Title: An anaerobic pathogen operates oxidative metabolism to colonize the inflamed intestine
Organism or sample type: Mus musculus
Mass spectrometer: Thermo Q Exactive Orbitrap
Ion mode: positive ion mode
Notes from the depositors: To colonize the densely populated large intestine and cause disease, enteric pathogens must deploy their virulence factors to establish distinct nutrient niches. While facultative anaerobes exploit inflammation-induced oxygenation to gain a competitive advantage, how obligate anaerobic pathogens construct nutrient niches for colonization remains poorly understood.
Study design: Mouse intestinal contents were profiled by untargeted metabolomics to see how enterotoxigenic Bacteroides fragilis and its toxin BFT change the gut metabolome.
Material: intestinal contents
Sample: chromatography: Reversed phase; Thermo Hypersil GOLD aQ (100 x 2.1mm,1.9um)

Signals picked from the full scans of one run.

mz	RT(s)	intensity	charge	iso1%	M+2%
118.086	1	2.9e6	-	-	-
98.512	1	1.6e6	-	-	-
113.964	2	1.2e6	-	-	-
141.959	3	1.3e6	-	-	-
118.086	3	2.8e6	-	-	-
113.964	3	1.2e6	-	-	-
118.086	4	3.1e6	-	-	-
106.086	4	9.0e5	-	-	-
85.085	5	1.6e6	-	-	-
98.512	5	1.6e6	-	-	-
106.086	6	9.7e5	-	-	-
118.086	6	2.9e6	-	-	-
141.959	7	1.2e6	-	-	-
98.512	7	1.6e6	-	-	-
118.086	8	2.9e6	-	-	-
113.964	9	1.2e6	-	-	-
118.086	10	2.9e6	-	-	-
141.959	10	1.2e6	-	-	-
113.964	11	1.1e6	-	-	-
98.512	11	1.5e6	-	-	-
106.086	11	9.4e5	-	-	-
118.086	12	3.0e6	1	6	-
98.512	13	1.5e6	-	-	-
98.512	13	1.5e6	-	-	-
113.964	14	1.1e6	-	-	-
85.085	14	1.6e6	-	-	-
118.086	15	2.6e6	-	-	-
98.512	15	1.6e6	-	-	-
85.085	15	1.4e6	-	-	-
113.964	17	1.2e6	-	-	-
85.085	17	1.6e6	-	-	-
118.086	18	3.1e6	-	-	-
85.085	18	1.5e6	-	-	-
141.959	18	1.3e6	-	-	-
182.985	18	9.0e5	-	-	-
98.512	18	1.5e6	-	-	-
98.512	19	1.5e6	-	-	-
113.964	20	1.1e6	-	-	-
118.086	21	2.8e6	-	-	-
98.512	22	1.4e6	-	-	-
141.959	22	1.2e6	-	-	-
106.086	22	9.2e5	-	-	-
118.086	23	2.8e6	-	-	-
113.964	23	1.1e6	-	-	-
85.085	24	1.5e6	-	-	-
118.086	26	2.9e6	-	-	-
118.086	26	3.0e6	-	-	-
113.964	26	1.1e6	-	-	-
113.964	27	1.1e6	-	-	-
85.085	28	1.5e6	-	-	-
113.964	28	1.1e6	-	-	-
106.086	28	9.3e5	-	-	-
85.085	29	1.6e6	-	-	-
118.086	29	2.8e6	1	5	-
118.086	30	3.1e6	-	-	-
141.959	30	1.2e6	-	-	-
98.512	30	1.5e6	-	-	-
98.512	31	1.4e6	-	-	-
113.964	35	1.1e6	-	-	-
98.512	35	1.5e6	-	-	-
85.085	35	1.6e6	-	-	-
113.964	36	1.1e6	-	-	-
118.086	37	3.1e6	-	-	-
85.085	37	1.7e6	-	-	-
118.086	37	2.9e6	-	-	-
113.964	37	1.1e6	-	-	-
118.086	39	3.0e6	-	-	-
182.985	39	9.0e5	-	-	-
98.512	40	1.5e6	-	-	-
118.086	40	2.8e6	-	-	-
85.085	42	1.6e6	-	-	-
98.512	43	1.5e6	-	-	-
113.964	44	1.1e6	-	-	-
182.985	44	8.8e5	-	-	-
141.959	44	1.4e6	-	-	-
85.085	45	1.5e6	-	-	-
106.086	45	8.7e5	-	-	-
113.964	46	1.1e6	-	-	-
118.086	47	2.8e6	-	-	-
146.165	48	5.3e6	-	-	-
129.139	50	1.1e6	-	-	-
270.666	50	1.0e6	2	25	-
176.108	50	1.0e6	-	-	-
73.532	51	1.1e6	-	-	-
180.780	51	1.1e6	-	-	-
263.658	51	9.8e5	-	-	-
110.009	51	3.9e6	-	-	-
94.045	51	4.9e6	-	-	-
83.536	51	4.5e6	-	-	-
81.521	51	3.1e6	-	-	-
100.024	51	2.8e6	-	-	-
168.025	51	1.8e6	-	-	-
70.013	51	1.8e6	-	-	-
206.619	51	1.6e6	-	-	-
153.033	51	1.3e6	-	-	-
84.012	51	1.2e6	-	-	-
202.191	51	8.5e5	1	12	-
123.040	52	4.7e6	-	-	-
341.150	52	2.0e6	1	7	-
84.038	52	1.1e6	-	-	-
86.993	52	8.8e5	-	-	-
79.018	52	4.3e6	-	-	-
147.169	52	2.4e6	-	-	-
169.046	52	3.1e6	-	-	-
129.139	52	2.4e6	-	-	-
168.025	52	2.3e6	1	13	15
199.611	52	1.9e6	-	-	-
308.218	52	3.5e6	1	21	-
142.590	52	2.5e6	-	-	-
138.108	52	2.3e6	-	-	-
141.959	52	1.4e6	-	-	-
171.100	52	1.2e6	-	-	-
113.964	52	1.2e6	-	-	-
282.006	52	1.1e6	1	14	-
145.009	52	8.5e5	-	-	-
169.046	53	5.2e6	-	-	-
143.997	53	4.6e6	-	-	-
89.545	53	1.6e6	-	-	-
180.621	53	1.1e6	-	-	-
83.015	53	6.6e6	-	-	-
195.621	53	3.7e6	-	-	-
206.619	53	2.0e6	-	-	-
92.043	53	1.5e6	-	-	-
72.081	53	1.2e6	-	-	-
439.932	53	9.4e5	-	-	-
73.028	53	8.7e5	-	-	-
105.003	54	1.5e6	-	-	-
424.955	54	1.0e6	-	-	-
286.958	54	8.7e5	-	-	-
129.594	54	2.0e6	-	-	-
270.945	54	9.0e5	-	-	-
147.113	54	4.4e6	-	-	-
91.028	54	4.1e6	-	-	-
200.973	54	3.9e6	1	21	30
88.024	54	1.6e6	-	-	-
89.009	54	1.2e6	-	-	-
195.627	54	9.5e5	-	-	-
304.960	54	9.5e5	-	-	-
226.987	54	9.4e5	-	-	-
265.930	54	9.0e5	-	-	-
84.012	55	9.2e6	-	-	-
83.015	55	7.4e6	1	5	-
243.000	55	6.7e6	-	-	-
169.046	55	6.6e6	1	13	18
101.025	55	5.4e6	-	-	-
216.951	55	4.6e6	1	11	-
102.970	55	4.5e6	-	-	-
146.030	55	4.3e6	1	15	-
218.984	55	3.7e6	1	24	28
86.993	55	3.5e6	-	-	-
280.993	55	3.0e6	-	-	-
124.041	55	2.9e6	-	-	-
182.962	55	2.3e6	-	-	-
97.992	55	2.1e6	-	-	-
353.947	55	1.9e6	1	34	31
118.035	55	1.7e6	-	-	-
283.026	55	1.6e6	-	-	-
255.944	55	1.6e6	-	-	-
309.974	55	1.4e6	-	-	-
312.920	55	1.2e6	-	-	-
260.010	55	1.2e6	-	-	-
398.906	55	1.2e6	1	31	49
425.952	55	1.2e6	-	-	-
141.051	55	1.1e6	-	-	-
263.933	55	1.1e6	-	-	-
185.023	55	1.1e6	-	-	-
129.979	55	9.9e5	-	-	-
89.507	55	9.4e5	-	-	-
275.208	55	9.0e5	-	-	-
130.522	55	9.0e5	-	-	-
257.977	55	4.0e6	1	12	-
92.043	55	2.2e6	-	-	-
423.955	55	1.9e6	-	-	-
268.948	55	1.5e6	-	-	-
119.014	55	1.2e6	-	-	-
140.526	55	1.1e6	-	-	-
183.963	55	8.9e5	-	-	-
198.940	55	5.3e6	1	12	-
224.990	55	5.0e6	1	12	-
152.111	55	2.5e6	-	-	-
156.593	55	1.8e6	-	-	-
91.014	55	1.4e6	-	-	-
153.949	55	1.3e6	-	-	-
337.969	55	1.2e6	-	-	-
181.988	55	1.1e6	-	-	-
244.998	55	1.1e6	-	-	-
192.976	55	1.0e6	-	-	-
117.576	55	8.8e5	-	-	-
95.044	55	8.9e6	-	-	-
94.546	55	7.6e6	-	-	-
143.997	55	6.4e6	-	-	-
99.531	55	6.2e6	-	-	-
102.034	55	5.9e6	-	-	-
94.547	55	5.5e6	-	-	-
84.038	55	3.7e6	-	-	-
149.953	55	3.3e6	-	-	-
139.527	55	2.6e6	-	-	-
72.028	55	2.4e6	-	-	-
214.918	55	2.0e6	-	-	-
251.160	55	1.8e6	-	-	-
75.032	55	1.7e6	-	-	-
71.529	55	1.7e6	-	-	-
112.967	55	1.7e6	-	-	-
70.514	55	1.4e6	-	-	-
156.014	55	1.3e6	-	-	-
94.544	55	1.2e6	-	-	-
73.028	55	1.1e6	-	-	-
136.008	55	9.4e5	-	-	-
200.103	55	9.3e5	-	-	-
112.087	55	9.2e5	-	-	-
175.119	56	5.6e6	-	-	-
125.038	56	3.6e6	-	-	-
103.050	56	2.1e6	-	-	-
80.035	56	1.4e6	-	-	-
268.014	56	1.3e6	-	-	-
127.003	56	1.2e6	-	-	-
92.523	56	1.2e6	-	-	-
185.983	56	1.1e6	-	-	-
151.032	56	9.8e5	-	-	-
72.009	56	9.2e5	-	-	-
228.614	56	8.7e5	-	-	-
111.039	56	8.6e5	-	-	-
204.134	56	4.6e6	1	9	-
92.541	56	2.5e6	-	-	-
248.161	56	2.2e6	-	-	-
190.979	56	1.7e6	-	-	-
261.156	56	1.6e6	-	-	-
71.531	56	8.9e5	-	-	-
144.957	56	8.7e5	-	-	-
109.579	56	8.6e5	-	-	-
234.145	56	3.1e6	1	10	-
98.014	56	1.7e6	-	-	-
124.584	56	1.1e6	-	-	-
328.124	56	1.1e6	-	-	-
102.571	56	1.1e6	-	-	-
88.953	56	9.1e5	-	-	-
84.038	56	4.0e6	-	-	-
133.097	56	2.2e6	-	-	-
151.950	56	1.8e6	-	-	-
140.962	56	1.6e6	-	-	-
275.171	56	1.3e6	-	-	-
129.576	56	1.1e6	-	-	-
213.098	56	9.4e5	-	-	-
138.089	56	9.4e5	-	-	-
204.585	56	8.5e5	-	-	-
218.150	57	2.5e6	1	13	-
116.071	57	1.7e6	-	-	-
129.102	57	1.3e6	-	-	-
160.084	57	1.2e6	-	-	-
231.065	57	9.5e5	-	-	-
156.077	57	5.3e6	1	10	-
168.077	57	3.8e6	1	7	-
471.219	57	2.2e6	-	-	-
265.176	57	1.9e6	-	-	-
79.018	57	6.8e6	-	-	-
232.141	57	1.3e6	-	-	-
633.271	57	1.3e6	-	-	-
163.108	57	8.7e5	-	-	-
274.140	57	8.6e5	-	-	-
153.033	58	9.1e6	-	-	-
215.088	58	1.9e6	-	-	-
291.976	58	1.2e6	-	-	-
124.087	58	1.0e6	-	-	-
266.928	58	1.0e6	-	-	-
318.937	58	1.5e6	1	33	34
237.070	58	1.2e6	-	-	-
386.925	58	9.8e5	-	-	-
268.961	58	8.6e5	-	-	-
177.996	58	1.0e6	-	-	-
204.957	59	5.1e6	1	13	12
220.935	59	1.8e6	-	-	-
161.129	59	1.4e6	-	-	-
288.918	59	1.2e6	-	-	-
304.150	59	9.1e5	-	-	-
305.057	59	8.9e5	-	-	-
272.944	59	4.3e6	1	12	13
340.932	59	2.4e6	1	10	15
408.919	59	2.0e6	1	17	12
476.907	59	1.1e6	1	17	-
288.922	59	1.1e6	-	-	-
327.052	59	1.8e6	1	11	-
331.148	59	1.7e6	1	12	-
169.095	60	7.3e6	1	7	-
191.077	60	5.4e6	1	6	-
498.901	60	1.7e6	-	-	-
259.064	60	1.6e6	-	-	-
207.051	60	1.4e6	-	-	-
362.926	60	3.8e6	1	8	-
430.914	60	3.1e6	1	6	-
378.900	60	3.0e6	1	7	-
446.888	60	2.1e6	1	8	7
514.876	60	1.2e6	-	-	-
566.889	60	1.1e6	-	-	-
394.874	60	9.7e5	-	-	-
582.863	60	8.6e5	-	-	-
158.964	60	7.3e6	1	3	-
189.160	60	4.8e6	1	12	-
294.939	60	3.6e6	1	7	-
310.913	60	3.0e6	-	-	-
106.951	60	2.3e6	-	-	-
178.059	60	1.4e6	-	-	-
235.057	60	2.1e6	-	-	-
433.093	60	2.0e6	1	20	-
258.900	60	1.8e6	-	-	-
122.925	60	1.5e6	-	-	-
284.122	60	1.3e6	-	-	-
326.887	60	8.6e5	-	-	-
757.199	61	5.8e6	1	29	-
219.083	61	5.7e6	1	7	-
213.075	61	3.5e6	1	6	6
825.186	61	2.2e6	-	-	-
287.070	61	9.9e5	-	-	-
893.174	61	9.3e5	1	23	-
352.898	61	8.9e5	-	-	-
156.150	61	3.1e6	1	8	-
216.923	61	2.7e6	-	-	-
220.106	61	2.3e6	-	-	-
232.897	61	1.8e6	-	-	-
150.014	61	1.5e6	-	-	-
280.092	61	1.5e6	-	-	-
120.003	61	1.3e6	-	-	-
218.043	61	1.3e6	-	-	-
178.009	61	1.2e6	-	-	-
218.920	61	9.8e5	-	-	-
90.055	61	3.1e6	-	-	-
186.074	61	2.8e6	-	-	-
80.948	61	1.9e6	-	-	-
236.080	61	1.8e6	-	-	-
191.040	61	1.0e6	-	-	-
96.922	61	9.6e5	-	-	-
260.197	61	9.4e5	-	-	-
265.112	61	7.4e6	1	11	-
357.250	61	6.5e6	1	17	-
120.102	61	5.6e6	1	5	-
198.124	61	4.0e6	-	-	-
370.231	61	3.2e6	1	17	16
373.244	61	2.6e6	1	18	-
288.228	61	2.5e6	1	14	-
134.019	61	2.1e6	-	-	-
243.170	61	1.4e6	-	-	-
773.173	61	1.4e6	1	29	-
324.226	61	1.3e6	-	-	-
246.095	61	1.2e6	-	-	-
170.604	61	1.1e6	-	-	-
169.986	61	9.0e5	-	-	-
747.170	62	1.8e6	1	28	27
192.024	62	1.5e6	-	-	-
447.108	62	1.4e6	-	-	-
164.029	62	1.2e6	-	-	-
557.148	62	1.2e6	1	23	-
200.176	62	9.6e5	-	-	-
114.066	62	6.8e6	-	-	-
219.027	62	5.8e6	1	5	9
221.042	62	5.2e6	-	-	-
170.042	62	3.1e6	-	-	-
541.174	62	2.7e6	1	19	-
76.577	62	2.5e6	-	-	-
595.146	62	2.1e6	1	34	-
233.042	62	1.5e6	-	-	-
156.027	62	9.1e5	-	-	-
169.058	62	3.1e6	-	-	-
198.085	62	2.7e6	-	-	-
105.104	62	1.7e6	-	-	-
213.048	62	1.7e6	-	-	-
155.043	62	1.2e6	-	-	-
214.059	62	1.2e6	-	-	-
721.237	62	1.2e6	-	-	-
561.200	62	1.1e6	-	-	-
123.594	62	1.1e6	-	-	-
293.084	62	1.1e6	-	-	-
337.110	62	1.0e6	-	-	-
284.085	62	9.8e5	-	-	-
270.070	62	9.7e5	-	-	-
559.184	62	9.3e5	-	-	-
185.032	62	9.0e5	-	-	-
243.059	62	8.6e5	-	-	-
246.181	62	6.4e6	1	10	-
309.166	62	3.5e6	-	-	-
329.218	62	3.5e6	-	-	-
136.048	62	3.3e6	-	-	-
126.022	62	3.3e6	-	-	-
219.048	62	2.9e6	-	-	-
144.618	62	2.7e6	-	-	-
304.161	62	2.5e6	-	-	-
146.081	62	2.2e6	-	-	-
224.113	62	1.9e6	-	-	-
221.186	62	1.7e6	-	-	-
851.264	62	1.6e6	1	50	-
447.256	62	1.3e6	-	-	-
347.167	62	1.3e6	-	-	-
337.172	62	1.2e6	-	-	-
735.253	62	1.2e6	-	-	-
328.187	62	1.1e6	-	-	-
145.097	62	1.1e6	-	-	-
255.145	62	1.1e6	-	-	-
399.144	62	9.8e5	-	-	-
358.208	62	9.1e5	-	-	-
277.089	62	8.9e5	-	-	-
262.140	63	8.8e6	1	12	-
115.069	63	6.8e6	-	-	-
